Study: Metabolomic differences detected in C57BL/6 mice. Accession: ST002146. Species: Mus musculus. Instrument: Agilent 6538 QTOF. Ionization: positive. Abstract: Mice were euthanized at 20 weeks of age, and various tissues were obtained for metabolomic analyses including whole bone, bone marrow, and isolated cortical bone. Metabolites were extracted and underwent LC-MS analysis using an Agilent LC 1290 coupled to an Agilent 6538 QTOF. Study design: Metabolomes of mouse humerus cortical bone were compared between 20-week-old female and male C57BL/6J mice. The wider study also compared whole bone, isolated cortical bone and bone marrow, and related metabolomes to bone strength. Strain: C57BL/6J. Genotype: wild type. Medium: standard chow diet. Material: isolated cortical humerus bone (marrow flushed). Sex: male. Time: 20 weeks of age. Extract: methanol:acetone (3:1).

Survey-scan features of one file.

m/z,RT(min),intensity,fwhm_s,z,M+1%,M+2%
109.081,22.57,2.2e3,11,-,-,-
116.102,22.57,2.2e3,31,-,-,-
887.769,22.57,1.5e3,56,-,-,-
320.855,22.57,1.3e3,18,-,-,-
189.010,22.57,1.3e3,31,-,-,-
341.260,22.57,1.3e3,57,-,-,-
271.147,22.57,1.2e3,15,-,-,-
342.862,22.57,1.2e3,14,-,-,-
726.811,22.57,1.2e3,12,-,-,-
203.061,22.57,1.2e3,38,-,-,-
420.875,22.59,4.7e3,16,-,-,-
573.840,22.59,2.3e3,54,-,-,-
804.829,22.59,1.4e3,16,-,-,-
241.039,22.59,1.4e3,16,-,-,-
324.322,22.59,1.3e3,25,-,-,-
767.773,22.61,1.3e3,42,-,-,-
388.845,22.61,1.3e3,12,-,-,-
693.843,22.64,2.6e3,67,-,-,-
489.882,22.64,2.5e3,45,-,-,-
777.799,22.64,2.3e3,18,-,-,-
240.230,22.64,1.7e3,23,-,-,-
776.800,22.64,1.5e3,16,-,-,-
449.352,22.64,1.4e3,48,-,-,-
336.918,22.66,6.9e3,31,-,-,-
447.894,22.66,4.4e3,75,-,-,-
368.417,22.66,2.8e3,76,-,-,-
421.896,22.66,2.8e3,40,-,-,-
844.783,22.66,1.7e3,64,-,-,-
762.818,22.66,1.6e3,7,-,-,-
928.736,22.66,1.6e3,53,-,-,-
353.910,22.66,1.4e3,50,-,-,-
269.985,22.66,1.4e3,8,-,-,-
213.007,22.66,1.3e3,22,-,-,-
939.793,22.66,1.3e3,30,-,-,-
971.736,22.66,1.2e3,20,-,-,-
515.882,22.68,3.7e3,37,-,-,-
311.923,22.68,2.9e3,44,-,-,-
845.790,22.68,2.3e3,63,-,-,-
149.110,22.68,2.1e3,31,-,-,-
394.876,22.68,2.1e3,63,-,-,-
310.303,22.68,1.7e3,42,-,-,-
523.597,22.68,1.5e3,25,-,-,-
104.104,22.71,7.1e3,65,-,-,-
404.905,22.71,5.8e3,56,-,-,-
855.811,22.71,2.8e3,16,-,-,-
651.855,22.71,2.7e3,117,-,-,-
818.770,22.71,2.2e3,80,-,-,-
829.814,22.71,1.5e3,31,-,-,-
709.819,22.73,3.2e3,26,-,-,-
557.866,22.73,2.5e3,20,-,-,-
682.803,22.73,1.8e3,11,1,59,-
600.860,22.73,1.6e3,34,-,-,-
980.759,22.73,1.5e3,34,-,-,-
955.756,22.73,1.4e3,29,-,-,-
860.739,22.73,1.4e3,86,-,-,-
228.949,22.73,1.3e3,23,-,-,-
1023.746,22.73,1.3e3,61,-,-,-
752.785,22.73,1.2e3,8,-,-,-
761.829,22.75,2.5e3,60,-,-,-
871.802,22.75,1.5e3,38,-,-,-
326.870,22.75,1.4e3,22,-,-,-
1117.735,22.75,1.3e3,71,-,-,-
326.373,22.75,1.2e3,31,-,-,-
422.875,22.77,3.4e3,87,-,-,-
923.802,22.77,2.2e3,102,-,-,-
886.761,22.77,1.8e3,41,-,-,-
303.135,22.77,1.7e3,54,-,-,-
940.803,22.77,1.3e3,8,-,-,-
365.133,22.77,1.2e3,5,-,-,-
176.141,22.80,4.4e3,78,-,-,-
530.847,22.80,2.8e3,25,-,-,-
682.794,22.80,2.1e3,49,-,-,-
558.844,22.80,2.0e3,12,-,-,-
913.779,22.80,2.0e3,63,-,-,-
412.851,22.80,1.6e3,25,-,-,-
180.147,22.80,1.2e3,8,-,-,-
1185.721,22.80,1.2e3,69,-,-,-
218.915,22.82,7.7e3,102,-,-,-
404.912,22.82,5.7e3,16,-,-,-
162.996,22.82,4.3e3,12,-,-,-
530.855,22.82,2.5e3,74,-,-,-
295.147,22.82,2.5e3,18,-,-,-
478.838,22.82,2.1e3,37,-,-,-
734.812,22.82,1.8e3,26,-,-,-
872.808,22.82,1.4e3,48,-,-,-
282.277,22.84,1.6e3,16,-,-,-
830.796,22.84,1.4e3,25,-,-,-
572.824,22.84,1.3e3,26,-,-,-
114.114,22.84,1.2e3,23,-,-,-
410.847,22.86,2.3e3,52,-,-,-
625.854,22.89,2.4e3,52,-,-,-
453.157,22.89,2.2e3,18,-,-,-
291.110,22.89,1.7e3,33,-,-,-
718.845,22.89,1.7e3,29,-,-,-
242.277,22.89,1.3e3,48,-,-,-
803.813,22.89,1.2e3,30,-,-,-
242.922,22.91,2.0e3,33,-,-,-
269.991,22.91,1.7e3,16,-,-,-
750.783,22.93,2.3e3,74,-,-,-
616.804,22.93,1.5e3,61,-,-,-
1100.762,22.93,1.4e3,14,-,-,-
252.871,22.93,1.3e3,5,-,-,-
296.990,22.93,1.3e3,12,-,-,-
420.875,22.96,7.8e3,16,-,-,-
231.053,22.96,2.3e3,54,-,-,-
273.160,22.96,2.2e3,31,-,-,-
641.833,22.96,1.7e3,60,-,-,-
548.818,22.96,1.4e3,38,-,-,-
128.952,22.96,1.2e3,31,-,-,-
213.144,22.98,2.4e3,30,-,-,-
802.797,22.98,1.7e3,34,-,-,-
776.790,22.98,1.5e3,8,-,-,-
399.298,22.98,1.4e3,11,-,-,-
640.812,22.98,1.2e3,10,-,-,-
161.013,23.00,2.4e3,14,-,-,-
777.799,23.00,2.1e3,34,-,-,-
215.139,23.00,2.0e3,11,-,-,-
752.785,23.00,1.4e3,60,-,-,-
1116.730,23.00,1.2e3,61,-,-,-
955.757,23.00,1.2e3,27,-,-,-
598.842,23.02,4.0e3,71,-,-,-
160.031,23.02,2.3e3,25,-,-,-
342.862,23.02,1.4e3,35,-,-,-
447.283,23.02,1.4e3,15,-,-,-
298.340,23.02,1.2e3,18,-,-,-
270.975,23.05,6.6e3,125,-,-,-
558.852,23.05,2.2e3,102,-,-,-
546.823,23.05,2.1e3,69,-,-,-
1059.770,23.05,1.6e3,50,-,-,-
126.973,23.05,1.3e3,12,-,-,-
284.907,23.07,3.1e3,75,-,-,-
614.810,23.07,1.9e3,91,-,-,-
981.765,23.07,1.6e3,59,-,-,-
792.749,23.07,1.5e3,10,-,-,-
296.984,23.07,1.4e3,7,-,-,-
903.747,23.07,1.3e3,60,-,-,-
912.765,23.07,1.3e3,33,-,-,-
1090.716,23.07,1.3e3,75,-,-,-
588.807,23.07,1.2e3,11,-,-,-
217.097,23.09,9.1e3,67,-,-,-
437.183,23.09,5.8e3,40,-,-,-
490.861,23.09,2.4e3,71,-,-,-
228.949,23.09,1.6e3,8,-,-,-
406.944,23.09,1.6e3,23,-,-,-
303.135,23.09,1.4e3,16,-,-,-
177.010,23.11,1.2e3,34,-,-,-
404.912,23.14,7.0e3,29,-,-,-
354.892,23.14,2.3e3,12,-,-,-
369.258,23.14,1.7e3,34,-,-,-
332.325,23.14,1.6e3,71,-,-,-
413.261,23.14,1.3e3,11,-,-,-
787.831,23.16,3.1e3,86,-,-,-
948.804,23.16,2.5e3,60,-,-,-
734.812,23.16,2.0e3,11,-,-,-
718.845,23.16,1.6e3,19,-,-,-
168.151,23.16,1.4e3,52,-,-,-
888.756,23.16,1.3e3,99,-,-,-
288.150,23.16,1.2e3,40,-,-,-
472.898,23.18,7.1e3,79,-,-,-
379.907,23.18,2.4e3,29,-,-,-
626.838,23.18,2.3e3,104,-,-,-
684.795,23.18,2.0e3,69,-,-,-
886.756,23.18,1.6e3,37,-,-,-
1022.733,23.18,1.6e3,67,-,-,-
369.252,23.18,1.5e3,22,-,-,-
980.763,23.18,1.3e3,22,-,-,-
820.772,23.18,1.3e3,20,-,-,-
172.089,23.18,1.3e3,18,-,-,-
1126.756,23.18,1.3e3,45,-,-,-
1210.713,23.18,1.2e3,84,-,-,-
1008.778,23.18,1.2e3,48,-,-,-
676.854,23.20,7.0e3,94,-,-,-
488.867,23.20,6.8e3,90,-,-,-
1006.754,23.20,2.2e3,67,-,-,-
954.746,23.20,1.5e3,75,-,-,-
709.819,23.20,1.5e3,8,-,-,-
1152.766,23.20,1.4e3,50,-,-,-
198.993,23.20,1.4e3,97,-,-,-
608.866,23.23,9.8e3,87,1,11,-
760.812,23.23,6.6e3,83,-,-,-
964.772,23.23,3.7e3,72,-,-,-
666.822,23.23,2.4e3,89,-,-,-
1049.749,23.23,1.5e3,75,-,-,-
355.272,23.23,1.4e3,31,-,-,-
872.818,23.23,1.4e3,40,-,-,-
522.594,23.23,1.2e3,5,-,-,-
189.134,23.23,1.2e3,22,-,-,-
802.788,23.25,2.4e3,41,-,-,-
1058.774,23.25,1.7e3,31,-,-,-
777.808,23.25,1.5e3,18,-,-,-
1024.730,23.25,1.3e3,26,-,-,-
956.748,23.25,1.2e3,8,-,-,-
802.797,23.27,2.2e3,31,-,-,-
259.108,23.27,2.1e3,38,-,-,-
420.875,23.30,8.5e3,38,-,-,-
352.890,23.30,6.4e3,97,-,-,-
855.818,23.30,2.9e3,82,-,-,-
1032.760,23.30,2.8e3,69,1,48,-
854.817,23.30,2.3e3,65,-,-,-
231.053,23.30,2.3e3,11,-,-,-
163.125,23.30,1.8e3,71,-,-,-
149.110,23.30,1.7e3,23,-,-,-
438.194,23.30,1.6e3,14,-,-,-
1142.727,23.30,1.5e3,83,1,49,-
804.829,23.30,1.3e3,5,-,-,-
692.827,23.32,6.7e3,89,-,-,-
744.839,23.32,4.6e3,87,-,-,-
896.785,23.32,4.4e3,89,-,-,-
694.824,23.32,2.6e3,97,-,-,-
1100.745,23.32,2.5e3,78,-,-,-
228.949,23.32,2.2e3,25,-,-,-
839.833,23.32,2.1e3,67,1,48,-
898.786,23.32,1.8e3,79,-,-,-
1059.779,23.32,1.5e3,83,-,-,-
1007.772,23.32,1.2e3,40,-,-,-
1382.719,23.32,1.2e3,63,-,-,-
420.882,23.34,6.9e3,38,-,-,-
120.983,23.34,6.7e3,19,-,-,-
161.013,23.34,2.0e3,12,-,-,-
1246.746,23.34,2.0e3,61,-,-,-
291.116,23.34,1.9e3,45,-,-,-
966.774,23.34,1.6e3,50,-,-,-
907.817,23.34,1.6e3,50,-,-,-
165.135,23.34,1.4e3,19,-,-,-
965.788,23.34,1.3e3,65,-,-,-
635.874,23.34,1.3e3,52,-,-,-
1220.746,23.34,1.3e3,34,-,-,-
1263.740,23.34,1.2e3,26,-,-,-
116.102,23.36,3.4e3,82,-,-,-
880.818,23.36,2.8e3,52,-,-,-
1178.757,23.36,2.5e3,54,-,-,-
703.855,23.36,1.9e3,23,-,-,-
1016.788,23.36,1.8e3,59,-,-,-
252.965,23.36,1.6e3,20,-,-,-
1102.747,23.36,1.4e3,37,-,-,-
868.831,23.36,1.3e3,26,-,-,-
1314.733,23.36,1.3e3,67,-,-,-
267.113,23.36,1.3e3,30,-,-,-
762.809,23.39,2.6e3,75,-,-,-
938.769,23.39,2.3e3,86,-,-,-
269.985,23.39,2.2e3,34,-,-,-
870.783,23.39,2.2e3,64,-,-,-
718.835,23.39,2.2e3,7,-,-,-
786.826,23.39,2.1e3,84,-,-,-
323.039,23.39,2.1e3,14,-,-,-
1168.729,23.39,1.8e3,61,-,-,-
641.825,23.39,1.3e3,8,-,-,-
814.864,23.39,1.3e3,25,-,-,-
708.800,23.39,1.3e3,8,-,-,-
736.849,23.39,1.2e3,31,-,-,-
303.141,23.39,1.2e3,19,-,-,-
540.878,23.41,8.9e3,67,-,-,-
1042.788,23.41,4.1e3,82,-,-,-
447.901,23.41,3.1e3,8,-,-,-
1236.719,23.41,1.8e3,61,-,-,-
922.800,23.41,1.8e3,65,-,-,-
703.865,23.41,1.5e3,10,-,-,-
761.820,23.41,1.5e3,8,-,-,-
940.806,23.41,1.4e3,40,-,-,-
732.862,23.41,1.3e3,18,-,-,-
1372.698,23.41,1.2e3,54,-,-,-
379.913,23.43,2.5e3,50,-,-,-
830.796,23.43,2.2e3,59,-,-,-
990.788,23.43,1.5e3,101,-,-,-
1127.766,23.43,1.4e3,69,-,-,-
936.822,23.43,1.2e3,74,-,-,-
609.871,23.43,1.2e3,5,-,-,-
828.802,23.45,5.2e3,61,-,-,-
282.271,23.45,2.0e3,86,-,-,-
709.810,23.45,1.8e3,35,-,-,-
991.791,23.45,1.8e3,80,-,-,-
392.930,23.45,1.4e3,74,-,-,-
975.803,23.45,1.3e3,52,-,-,-
897.799,23.48,1.7e3,78,-,-,-
159.965,23.48,1.5e3,20,-,-,-
165.139,23.48,1.2e3,48,-,-,-
804.829,23.48,1.2e3,15,-,-,-
812.830,23.50,2.7e3,91,-,-,-
213.139,23.50,1.9e3,19,-,-,-
163.130,23.50,1.7e3,11,-,-,-
1084.776,23.50,1.5e3,54,-,-,-
449.352,23.50,1.2e3,45,-,-,-
624.837,23.52,5.5e3,101,-,-,-
682.794,23.52,1.5e3,41,-,-,-
1195.749,23.52,1.3e3,69,-,-,-
502.923,23.52,1.2e3,19,-,-,-
198.121,23.55,3.9e3,25,-,-,-
1074.744,23.55,1.6e3,65,-,-,-
777.799,23.55,1.5e3,52,-,-,-
499.894,23.55,1.4e3,29,-,-,-
1008.793,23.55,1.3e3,29,-,-,-
303.135,23.57,1.3e3,37,-,-,-
432.911,23.57,1.2e3,18,-,-,-
556.848,23.59,6.0e3,46,-,-,-
369.252,23.59,1.8e3,7,-,-,-
354.892,23.59,1.7e3,12,-,-,-
761.829,23.59,1.3e3,8,-,-,-
367.030,23.59,1.3e3,8,-,-,-
507.324,23.59,1.2e3,91,-,-,-
746.881,23.59,1.2e3,31,-,-,-
166.133,23.61,5.4e3,12,-,-,-
213.144,23.61,2.5e3,14,-,-,-
355.279,23.61,1.4e3,18,-,-,-
582.856,23.61,1.4e3,11,-,-,-
1158.703,23.61,1.3e3,46,-,-,-
706.580,23.61,1.3e3,48,-,-,-
996.711,23.61,1.2e3,41,-,-,-
1110.773,23.64,3.2e3,54,1,31,-
161.013,23.64,2.2e3,15,-,-,-
1304.704,23.64,1.3e3,48,-,-,-
394.876,23.64,1.2e3,22,-,-,-
870.776,23.66,2.3e3,38,-,-,-
557.866,23.66,1.5e3,16,-,-,-
189.134,23.66,1.2e3,8,-,-,-
252.965,23.68,2.1e3,7,-,-,-
369.258,23.68,1.6e3,19,-,-,-
218.103,23.68,1.3e3,99,-,-,-
121.964,23.68,1.2e3,11,-,-,-
703.855,23.70,1.7e3,29,-,-,-
126.973,23.73,2.3e3,11,-,-,-
802.778,23.73,1.5e3,11,-,-,-
641.825,23.73,1.4e3,14,-,-,-
169.168,23.75,1.9e3,44,-,-,-
664.874,23.75,1.3e3,40,-,-,-
291.110,23.77,2.0e3,16,-,-,-
213.139,23.77,1.9e3,8,-,-,-
678.892,23.77,1.5e3,22,-,-,-
170.959,23.77,1.2e3,27,-,-,-
114.114,23.80,1.8e3,14,-,-,-
724.768,23.80,1.3e3,15,-,-,-
162.996,23.82,5.9e3,14,-,-,-
311.923,23.82,1.7e3,18,-,-,-
814.864,23.82,1.5e3,30,-,-,-
315.187,23.82,1.2e3,23,-,-,-
198.125,23.86,3.8e3,46,-,-,-
231.058,23.86,3.2e3,20,-,-,-
734.802,23.86,1.8e3,27,-,-,-
149.110,23.86,1.5e3,41,-,-,-
437.867,23.86,1.5e3,25,-,-,-
610.910,23.86,1.3e3,45,-,-,-
453.157,23.89,3.1e3,10,1,36,-
410.847,23.89,1.3e3,16,-,-,-
499.901,23.89,1.2e3,19,-,-,-
217.103,23.91,7.3e3,16,-,-,-
556.848,23.91,4.1e3,38,-,-,-
189.010,23.91,1.3e3,59,-,-,-
734.812,23.91,1.2e3,11,-,-,-
437.190,23.93,7.8e3,20,-,-,-
540.887,23.93,4.5e3,18,-,-,-
106.955,23.93,2.3e3,120,-,-,-
582.856,23.93,1.5e3,15,-,-,-
298.022,23.95,2.8e3,54,-,-,-
228.949,23.95,1.9e3,26,-,-,-
404.912,23.98,3.5e3,30,-,-,-
453.164,23.98,3.5e3,19,-,-,-
169.163,23.98,1.7e3,7,-,-,-
635.874,23.98,1.5e3,46,-,-,-
437.183,24.00,7.8e3,34,1,33,-
126.969,24.00,3.4e3,46,-,-,-
268.257,24.00,2.4e3,110,-,-,-
802.778,24.00,1.4e3,11,-,-,-
305.154,24.04,5.2e3,63,-,-,-
176.062,24.04,5.0e3,35,-,-,-
252.965,24.04,2.0e3,30,-,-,-
702.850,24.07,9.2e3,48,-,-,-
204.058,24.07,2.4e3,44,-,-,-
732.862,24.07,1.3e3,56,-,-,-
177.144,24.09,1.3e3,16,-,-,-
341.260,24.09,1.2e3,35,-,-,-
353.047,24.09,1.2e3,31,-,-,-
205.038,24.09,1.2e3,10,-,-,-
120.983,24.11,6.5e3,38,-,-,-
298.965,24.11,4.0e3,59,-,-,-
231.053,24.11,2.8e3,18,-,-,-
217.097,24.14,8.6e3,11,-,-,-
786.826,24.14,1.2e3,12,-,-,-
188.141,24.16,1.3e3,30,-,-,-
163.130,24.18,1.7e3,19,-,-,-
499.901,24.20,1.3e3,11,-,-,-
333.150,24.20,1.3e3,10,-,-,-
311.923,24.23,1.5e3,23,-,-,-
746.881,24.23,1.3e3,40,-,-,-
305.148,24.27,4.2e3,12,-,-,-
231.058,24.27,3.1e3,15,-,-,-
116.106,24.27,2.6e3,22,-,-,-
802.778,24.27,1.3e3,7,-,-,-
168.151,24.27,1.3e3,34,-,-,-
298.016,24.29,3.2e3,14,-,-,-
144.133,24.29,1.5e3,65,-,-,-
317.116,24.29,1.3e3,15,-,-,-
447.901,24.32,2.1e3,33,-,-,-
198.988,24.32,1.3e3,18,-,-,-
868.839,24.34,1.2e3,71,-,-,-
198.121,24.36,3.2e3,22,-,-,-
217.097,24.39,7.3e3,34,-,-,-
269.991,24.39,2.3e3,33,-,-,-
106.955,24.39,2.1e3,23,-,-,-
228.954,24.39,1.2e3,8,-,-,-
162.996,24.41,5.6e3,16,-,-,-
298.965,24.41,4.4e3,8,-,-,-
